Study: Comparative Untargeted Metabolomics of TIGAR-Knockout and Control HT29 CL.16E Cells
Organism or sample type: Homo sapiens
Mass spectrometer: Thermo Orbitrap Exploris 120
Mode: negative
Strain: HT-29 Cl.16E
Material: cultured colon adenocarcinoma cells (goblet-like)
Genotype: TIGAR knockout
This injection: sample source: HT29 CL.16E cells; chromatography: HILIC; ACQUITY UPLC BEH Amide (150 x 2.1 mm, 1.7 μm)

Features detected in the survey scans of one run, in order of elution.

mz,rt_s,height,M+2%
197.093,486,6.5e5,-
194.906,486,3.3e6,-
122.968,487,6.6e5,-
112.961,487,1.2e6,-
154.062,487,6.2e5,-
155.947,488,1.1e6,-
292.892,488,8.4e5,-
179.056,488,4.9e5,-
122.968,488,6.4e5,-
78.959,489,1.2e6,-
232.925,489,3.9e6,-
194.906,489,2.6e6,-
173.957,489,9.5e5,-
197.994,489,7.0e5,-
96.970,489,1.5e6,-
89.024,490,5.8e5,-
166.984,490,1.6e6,-
198.033,490,8.2e5,-
112.961,491,1.2e6,-
191.020,493,9.5e5,-
155.947,495,1.3e6,-
164.955,496,2.5e6,-
89.024,496,7.4e5,-
112.961,496,1.1e6,-
155.947,497,1.7e6,-
174.955,498,1.1e6,-
116.929,498,1.9e6,-
89.024,499,6.7e5,-
90.971,499,4.9e5,-
112.052,499,1.6e6,-
164.955,499,2.5e6,-
179.056,499,4.7e5,-
166.984,500,1.4e6,-
116.929,500,2.4e6,-
78.967,500,6.0e5,-
179.056,501,4.9e5,-
95.980,502,2.4e6,-
164.955,502,2.5e6,-
155.947,502,2.4e6,-
116.929,502,3.4e6,-
78.967,502,6.1e5,-
197.994,503,9.1e5,-
134.047,503,4.8e5,-
121.014,503,5.0e5,-
112.052,503,1.5e6,-
89.024,504,6.2e5,-
95.980,504,3.3e6,-
272.883,505,3.9e6,-
155.947,505,3.1e6,-
178.984,505,2.9e6,-
233.924,505,2.7e6,-
195.906,505,2.4e6,-
234.921,505,1.7e6,-
77.970,505,1.2e6,-
350.860,505,9.8e5,-
234.914,505,9.3e5,-
198.991,505,7.9e5,-
174.947,505,6.3e5,-
120.020,505,5.4e5,-
78.959,505,1.1e6,-
273.883,505,8.9e5,-
294.888,505,1.2e6,-
176.895,505,6.4e5,-
372.865,506,7.0e5,-
116.929,506,3.6e6,-
164.955,506,2.3e6,-
394.905,506,7.3e5,-
91.022,506,4.8e5,-
96.970,506,1.3e6,-
176.936,506,6.1e5,-
370.868,507,3.4e6,-
135.945,507,9.9e5,-
430.835,507,8.8e5,-
288.909,507,5.5e5,-
89.043,507,5.5e5,-
310.902,507,2.5e6,-
78.967,507,1.0e6,-
208.935,507,9.9e5,-
154.062,507,7.0e5,-
311.902,507,5.5e5,-
117.929,507,5.4e5,-
274.880,507,5.3e5,-
328.959,507,4.7e5,-
95.980,507,3.9e6,-
116.929,507,3.9e6,-
173.957,507,3.1e6,-
221.031,507,2.4e6,-
156.944,507,2.3e6,-
293.891,507,1.9e6,-
77.970,507,1.6e6,-
286.912,507,1.2e6,-
236.953,507,8.0e5,-
508.813,507,5.1e5,30
335.938,507,4.8e5,-
256.961,507,4.3e6,-
155.947,507,3.4e6,-
334.939,507,2.3e6,-
166.984,507,1.9e6,-
96.970,507,1.2e6,-
257.961,507,7.2e5,-
244.961,507,4.6e5,-
197.994,508,1.0e6,-
135.945,508,9.5e5,-
192.911,508,8.6e5,-
96.985,508,7.8e5,-
299.008,508,5.2e5,-
250.982,508,1.1e6,-
120.017,508,1.0e6,-
78.967,509,1.0e6,-
121.014,509,7.0e5,-
155.947,509,2.9e6,-
166.984,509,1.4e6,-
134.973,509,6.0e5,-
164.955,510,2.3e6,-
202.079,510,1.7e6,-
116.929,510,3.1e6,-
121.014,510,5.8e5,-
95.980,511,3.3e6,-
166.984,511,1.5e6,-
203.087,511,5.7e5,-
95.980,513,3.0e6,-
166.984,513,1.1e6,-
112.052,513,1.3e6,-
173.957,513,1.9e6,-
121.014,513,5.9e5,-
95.980,514,3.1e6,-
134.973,514,5.5e5,-
183.967,514,1.2e6,-
159.009,514,6.7e5,-
164.955,515,2.1e6,-
112.961,515,1.4e6,-
194.940,515,9.6e5,-
95.980,516,2.6e6,-
194.906,516,4.5e6,-
112.052,517,1.3e6,-
174.955,517,8.7e5,-
120.017,517,6.5e5,-
112.961,517,1.6e6,-
164.955,518,2.0e6,-
112.961,519,1.6e6,-
197.994,519,4.8e5,-
116.929,519,1.6e6,-
166.984,519,6.8e5,-
313.931,520,4.8e5,-
155.947,520,1.3e6,-
95.980,521,2.1e6,-
164.955,521,1.9e6,-
116.929,521,1.4e6,-
174.955,523,7.6e5,-
112.961,524,1.7e6,-
89.043,525,5.2e5,-
116.929,526,1.4e6,-
156.945,527,4.9e5,-
112.961,527,1.6e6,-
194.940,527,7.0e5,-
178.984,528,9.6e5,-
194.906,528,2.0e6,-
116.929,529,1.3e6,-
120.017,529,5.5e5,-
165.019,529,4.7e5,-
95.980,529,1.8e6,-
183.967,530,1.3e6,-
196.994,530,2.6e6,-
135.945,530,6.6e5,-
173.957,530,7.2e5,-
112.961,531,1.5e6,-
164.955,531,1.7e6,-
202.079,531,9.9e5,-
135.945,532,7.7e5,-
164.955,533,1.5e6,-
159.009,533,6.6e5,-
165.019,533,5.3e5,-
116.929,533,1.4e6,-
178.984,534,7.2e5,-
112.961,534,1.5e6,-
164.955,534,1.4e6,-
159.009,534,6.4e5,-
112.052,535,1.1e6,-
194.940,535,6.8e5,-
155.947,535,6.2e5,-
112.961,536,1.7e6,-
160.911,536,4.8e5,-
77.970,536,6.7e5,-
165.019,536,6.1e5,-
78.967,536,5.3e5,-
116.929,536,1.6e6,-
112.052,538,9.9e5,-
202.079,538,8.3e5,-
159.009,538,7.3e5,-
137.941,539,5.3e5,-
158.912,539,6.4e5,-
121.030,540,5.6e5,-
202.079,541,7.9e5,-
158.912,542,7.1e5,-
95.980,542,1.7e6,-
116.929,542,1.5e6,-
135.945,544,1.9e6,-
164.955,544,1.1e6,-
282.252,544,6.0e5,-
85.029,544,6.7e5,-
